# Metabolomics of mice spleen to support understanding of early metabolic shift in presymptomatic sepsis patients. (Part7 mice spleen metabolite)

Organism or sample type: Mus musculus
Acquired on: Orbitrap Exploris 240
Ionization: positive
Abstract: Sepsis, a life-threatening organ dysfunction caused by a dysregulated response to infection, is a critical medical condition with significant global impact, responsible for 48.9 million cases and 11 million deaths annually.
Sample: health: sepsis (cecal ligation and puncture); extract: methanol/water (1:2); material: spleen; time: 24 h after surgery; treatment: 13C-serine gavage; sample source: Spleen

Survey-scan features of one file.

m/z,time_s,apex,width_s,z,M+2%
330.142,380,2.4e6,3,1,-
447.318,380,2.3e6,3,-,-
527.892,380,1.8e6,3,-,-
492.298,380,1.7e6,3,2,-
132.102,380,1.5e6,3,-,-
552.337,380,1.4e6,3,-,-
496.276,380,1.4e6,3,3,-
766.111,380,1.3e6,2,3,-
331.095,380,1.1e6,3,-,-
185.165,380,1.1e6,3,-,-
467.225,380,1.1e6,3,2,-
390.211,380,1.0e6,3,-,-
187.108,380,1.0e6,5,-,-
762.453,380,9.7e5,3,-,-
886.810,380,7.3e5,3,-,-
908.980,380,7.2e5,3,-,-
574.836,380,6.7e5,3,2,-
456.318,380,6.2e5,3,-,-
909.227,380,6.1e5,3,-,-
227.175,380,5.0e5,5,-,-
338.148,380,4.7e5,5,-,-
687.369,380,4.4e5,5,-,-
407.228,380,4.3e5,3,-,-
579.647,380,4.2e5,3,-,-
525.328,380,3.8e5,3,-,-
70.065,380,3.4e5,5,-,-
443.883,380,3.2e6,3,3,-
467.287,380,3.1e6,3,-,-
295.165,380,3.0e6,3,1,-
452.730,380,2.5e6,3,2,-
665.321,380,2.1e6,3,2,-
781.770,380,2.0e6,3,3,-
665.109,380,1.4e6,3,2,-
269.095,380,1.4e6,3,-,-
316.223,380,1.3e6,3,-,-
729.349,380,1.3e6,3,2,-
665.359,380,1.3e6,3,-,-
673.093,380,1.1e6,3,-,-
528.093,380,9.5e5,3,-,-
664.859,380,9.2e5,3,-,-
486.569,380,8.9e5,3,3,-
528.294,380,8.5e5,3,-,-
673.344,380,8.1e5,3,-,-
575.086,380,7.9e5,3,-,-
586.830,380,7.3e5,2,-,-
73.263,380,6.0e5,3,-,-
896.788,380,5.6e5,3,3,-
599.376,380,5.2e5,5,-,-
673.595,380,4.0e5,3,-,-
528.494,380,3.5e5,3,-,-
211.144,380,3.3e5,5,-,-
183.102,380,3.1e5,4,-,-
545.297,380,3.0e5,5,-,-
574.641,381,3.3e6,3,3,-
681.121,381,2.7e6,3,2,-
397.261,381,2.7e6,3,-,-
292.129,381,2.4e6,3,-,-
481.751,381,1.8e6,3,2,-
130.159,381,1.7e6,3,-,-
259.105,381,1.5e6,3,-,-
836.416,381,1.4e6,3,2,-
353.722,381,1.3e6,3,-,-
907.826,381,7.8e5,3,3,-
421.281,381,6.1e5,3,-,-
330.202,381,5.3e5,5,-,-
786.777,381,5.3e5,3,-,-
385.245,381,5.1e5,3,-,-
478.230,381,4.7e5,3,-,-
390.178,381,4.3e5,3,-,-
665.053,381,3.8e5,3,-,-
581.970,381,3.1e5,5,-,-
662.867,382,3.2e6,3,2,-
546.267,382,2.4e6,3,2,-
327.201,382,1.7e6,3,-,-
693.831,382,1.5e6,3,2,-
462.890,382,1.3e6,3,3,-
699.131,382,1.3e6,3,2,-
199.144,382,1.1e6,3,-,-
883.821,382,1.1e6,3,-,-
839.121,382,9.4e5,2,3,-
698.881,382,9.3e5,2,2,-
393.213,382,9.0e5,4,-,-
633.346,382,8.7e5,3,-,-
407.767,382,8.7e5,3,-,-
843.792,382,7.2e5,3,3,-
840.122,382,6.2e5,2,-,-
417.217,382,5.9e5,4,-,-
530.695,382,5.4e5,3,-,-
621.805,382,2.9e6,3,2,-
319.140,382,2.7e6,3,-,-
657.430,382,1.4e6,3,1,-
627.833,382,1.0e6,3,2,-
884.156,382,8.1e5,4,-,-
418.891,382,6.4e5,3,3,-
528.260,382,4.0e5,3,-,-
650.315,383,3.1e6,3,2,-
483.293,383,2.0e6,3,-,-
333.156,383,2.0e6,3,1,-
433.879,383,1.4e6,3,3,-
261.127,383,1.3e6,5,-,-
188.152,383,1.3e6,3,-,-
404.193,383,1.3e6,3,-,-
287.137,383,1.2e6,3,-,-
272.186,383,1.1e6,2,-,-
400.255,383,1.1e6,4,2,-
684.876,383,9.7e5,3,2,-
262.119,383,9.4e5,3,-,-
728.466,383,9.1e5,3,-,-
684.625,383,8.2e5,3,2,-
451.212,383,7.7e5,3,-,-
235.111,383,6.8e5,3,-,-
596.790,383,4.7e5,4,2,-
253.164,383,4.3e5,3,-,-
748.461,383,4.0e5,3,-,-
373.245,383,3.6e5,5,-,-
402.215,383,3.1e5,5,-,-
582.775,384,2.7e6,3,2,-
530.316,384,1.2e6,3,-,-
723.732,384,1.1e6,3,3,-
384.549,384,8.1e5,3,3,-
512.584,384,6.0e5,3,3,-
768.371,384,5.9e5,3,2,-
601.319,384,5.8e5,4,2,-
736.713,384,5.6e5,3,3,-
495.769,384,5.5e5,3,-,-
612.828,384,5.0e5,3,-,-
811.449,384,4.8e5,3,-,-
465.283,384,3.6e5,3,-,-
548.302,384,3.4e5,3,-,-
595.814,384,3.0e5,3,-,-
439.266,384,2.3e6,3,-,-
960.516,384,2.0e6,3,3,-
726.384,384,1.3e6,5,2,-
576.712,384,1.2e6,3,-,-
726.634,384,1.2e6,3,-,-
121.065,384,1.2e6,3,-,-
583.351,384,1.1e6,3,3,-
458.309,384,1.0e6,3,-,-
471.301,384,9.1e5,3,2,-
332.218,384,9.0e5,3,-,-
726.134,384,7.9e5,3,1,-
734.369,384,7.2e5,3,2,-
801.423,384,6.7e5,3,3,-
317.111,384,6.7e5,3,-,-
601.569,384,6.4e5,3,-,-
756.081,384,6.2e5,2,3,-
354.200,384,4.9e5,4,-,-
734.118,384,4.7e5,3,2,-
346.234,384,4.5e5,4,-,-
968.505,384,4.3e5,6,-,-
576.913,385,2.0e6,3,-,-
202.084,385,1.8e6,3,-,-
149.074,385,1.8e6,3,-,-
577.113,385,1.4e6,3,-,-
413.761,385,1.4e6,3,-,-
301.119,385,1.3e6,3,-,-
279.137,385,1.1e6,3,-,-
581.790,385,5.4e5,3,-,-
590.313,385,5.2e5,6,-,-
723.366,385,4.3e5,3,-,-
612.338,385,3.7e5,3,-,-
481.211,385,3.4e5,4,-,-
692.361,386,3.2e6,3,1,-
306.145,386,2.2e6,3,1,-
371.229,386,1.9e6,3,-,-
402.233,386,1.1e6,3,-,-
326.208,386,6.9e5,3,-,-
727.091,386,3.5e5,3,-,-
390.740,386,2.1e6,3,2,-
412.259,386,1.6e6,3,3,-
594.022,386,1.4e6,3,3,-
347.171,386,8.2e5,3,-,-
366.202,386,8.2e5,5,-,-
393.250,386,6.8e5,3,-,-
661.360,386,5.2e5,3,-,-
632.310,386,4.4e5,3,-,-
794.906,387,3.1e6,3,1,-
530.273,387,3.0e6,3,3,-
202.078,387,3.0e6,5,-,-
724.142,387,2.4e6,3,2,-
85.440,387,1.9e6,2,-,-
742.649,387,1.7e6,3,-,-
317.147,387,1.4e6,3,-,-
742.898,387,1.4e6,3,-,-
303.132,387,1.3e6,3,-,-
876.954,387,1.2e6,3,2,-
579.716,387,1.1e6,3,-,-
512.584,387,9.4e5,3,-,-
672.010,387,9.3e5,3,3,-
965.521,387,8.8e5,3,-,-
203.086,387,8.6e5,5,-,-
742.394,387,8.3e5,3,1,-
717.837,387,8.0e5,3,-,-
876.704,387,7.9e5,3,2,-
965.855,387,7.0e5,3,-,-
85.327,387,6.4e5,3,-,-
85.382,387,6.2e5,3,-,-
580.117,387,6.0e5,2,-,-
805.896,387,5.8e5,2,-,-
796.407,387,5.6e5,3,-,-
